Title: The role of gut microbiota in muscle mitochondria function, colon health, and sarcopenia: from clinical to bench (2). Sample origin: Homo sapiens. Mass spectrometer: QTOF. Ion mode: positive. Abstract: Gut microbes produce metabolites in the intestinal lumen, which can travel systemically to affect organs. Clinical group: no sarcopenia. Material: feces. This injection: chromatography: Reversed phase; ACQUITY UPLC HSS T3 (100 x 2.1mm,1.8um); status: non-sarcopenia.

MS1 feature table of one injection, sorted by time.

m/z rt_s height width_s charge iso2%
133.052 111 4.1e2 3 - -
331.950 111 4.0e2 55 - -
304.164 111 3.6e2 3 - -
174.055 111 3.1e2 5 - -
81.070 111 2.6e2 10 - -
151.062 112 1.0e3 4 - -
102.969 112 8.2e2 113 - -
110.071 112 5.7e2 9 - -
187.086 112 4.2e2 4 - -
250.106 112 3.8e2 4 - -
215.138 112 3.8e2 20 - -
225.159 112 3.7e2 2 - -
293.149 112 2.6e2 5 - -
134.060 112 9.9e2 6 - -
175.028 112 8.4e2 80 - -
285.180 112 6.5e2 5 - -
256.118 112 6.2e2 9 - -
217.039 112 3.3e2 4 - -
189.992 112 3.1e2 11 - -
132.081 112 2.8e2 4 - -
204.102 113 8.6e2 5 - -
200.023 113 4.1e2 36 - -
141.005 113 3.3e2 17 - -
190.943 113 3.0e2 5 - -
288.123 113 9.8e2 5 - -
104.993 113 5.8e2 106 - -
203.058 113 4.6e2 3 - -
391.186 113 3.8e2 2 - -
304.187 113 3.4e2 4 - -
190.123 113 3.1e2 4 - -
231.084 114 1.0e3 4 - -
158.118 114 5.2e2 2 - -
203.139 114 4.4e2 6 - -
136.922 114 4.1e2 93 - -
224.091 114 3.5e2 2 - -
289.154 114 6.3e2 3 - -
299.196 114 6.3e2 4 - -
159.993 114 5.4e2 139 - -
269.113 114 5.3e2 13 - -
260.128 114 3.7e2 3 - -
